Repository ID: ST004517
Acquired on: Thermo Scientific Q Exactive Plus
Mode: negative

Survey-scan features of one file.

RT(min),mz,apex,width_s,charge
12.30,492.2588,4.0e5,6,-
12.30,511.2199,2.6e5,4,-
12.30,491.3012,1.4e5,9,-
12.30,907.6470,1.2e5,6,-
12.30,441.2860,1.0e5,4,-
12.30,315.2538,1.0e6,4,-
12.30,481.3527,7.1e5,2,1
12.30,557.3147,3.8e5,10,1
12.30,232.9313,1.5e5,11,-
12.30,269.1756,1.1e5,3,-
12.32,821.5779,9.0e5,3,1
12.32,88.9553,6.4e5,3,-
12.32,805.5824,5.2e5,2,1
12.32,88.8423,4.2e5,3,-
12.32,97.4390,4.1e5,5,-
12.32,427.2618,4.1e5,3,-
12.32,87.0650,4.1e5,2,-
12.32,529.2841,3.5e5,3,-
12.32,187.9418,2.8e5,10,-
12.32,109.3239,2.7e5,3,-
12.32,311.2225,2.7e5,4,-
12.32,88.9538,2.0e5,3,-
12.32,578.2180,1.9e5,2,-
12.32,609.3636,1.8e5,6,-
12.32,437.5880,1.6e5,3,-
12.32,465.2859,1.4e5,8,-
12.32,571.2948,1.3e5,3,-
12.32,429.2589,1.2e5,3,-
12.32,492.2136,1.2e5,3,-
12.32,553.3588,1.2e5,4,-
12.32,311.1686,1.1e5,17,-
12.33,514.3381,7.6e5,5,1
12.33,465.3041,6.1e5,29,1
12.33,385.3072,5.7e5,2,-
12.33,537.2156,5.4e5,4,1
12.33,487.3190,4.3e5,3,1
12.33,845.5731,3.7e5,2,-
12.33,727.1873,3.6e5,3,1
12.33,417.2646,3.4e5,2,-
12.33,181.1597,2.5e5,2,-
12.33,493.3171,2.2e5,31,-
12.33,243.1601,2.1e5,3,-
12.33,449.3270,1.8e5,3,-
12.33,537.3432,1.8e5,6,-
12.33,905.6333,1.4e5,4,-
12.34,313.2385,2.8e5,4,-
12.34,571.0852,2.5e5,3,-
12.34,514.2774,2.2e5,5,-
12.34,498.2978,1.8e5,9,-
12.34,327.2176,1.8e5,5,-
12.34,979.4116,1.6e5,3,-
12.34,357.0615,1.5e5,3,-
12.36,495.3325,9.5e5,7,1
12.36,923.6453,2.0e5,5,1
12.36,481.3170,1.9e5,4,-
12.36,329.2333,1.2e5,8,-
12.36,523.3275,9.8e4,6,-
12.37,146.9659,9.4e5,4,-
12.37,467.2471,6.7e5,4,1
12.37,187.8609,3.5e5,4,-
12.37,160.8419,2.2e5,4,-
12.37,162.8390,2.1e5,4,-
12.37,436.3063,1.9e5,2,-
12.37,477.3219,1.8e5,14,1
12.37,189.8580,1.8e5,4,-
12.37,128.0353,1.4e5,76,-
12.37,214.8799,1.2e5,3,-
12.38,504.3329,7.6e5,3,1
12.38,136.8631,9.4e4,12,-
12.39,999.6449,9.1e5,4,1
12.39,1185.4798,6.1e5,2,1
12.39,589.3032,5.9e5,7,1
12.39,379.0760,5.5e5,3,1
12.39,637.1559,3.9e5,3,-
12.39,983.6495,2.8e5,4,1
12.39,378.1921,2.7e5,3,1
12.39,661.1170,2.5e5,3,1
12.39,1001.4564,2.0e5,3,-
12.39,442.0717,1.7e5,3,-
12.39,464.0925,1.6e5,4,-
12.39,693.0541,1.4e5,2,-
12.39,356.1715,1.3e5,3,-
12.39,486.0943,1.2e5,2,-
12.39,1107.6511,1.0e5,3,-
12.39,586.3420,8.6e4,16,-
12.41,627.2953,5.5e5,3,1
12.41,691.2433,4.8e5,4,1
12.41,1043.7095,4.6e5,3,1
12.41,447.0835,4.3e5,3,-
12.41,540.3368,3.4e5,3,-
12.41,637.3241,3.4e5,3,1
12.41,676.2965,1.7e5,5,1
12.41,698.3165,1.5e5,4,1
12.41,147.8312,9.9e4,3,-
12.42,538.3206,3.8e5,3,1
12.42,462.3226,2.6e5,3,-
12.42,257.1761,2.4e5,3,-
12.42,1123.4459,1.9e5,2,-
12.42,1079.4188,1.7e5,2,1
12.42,681.2877,1.2e5,5,1
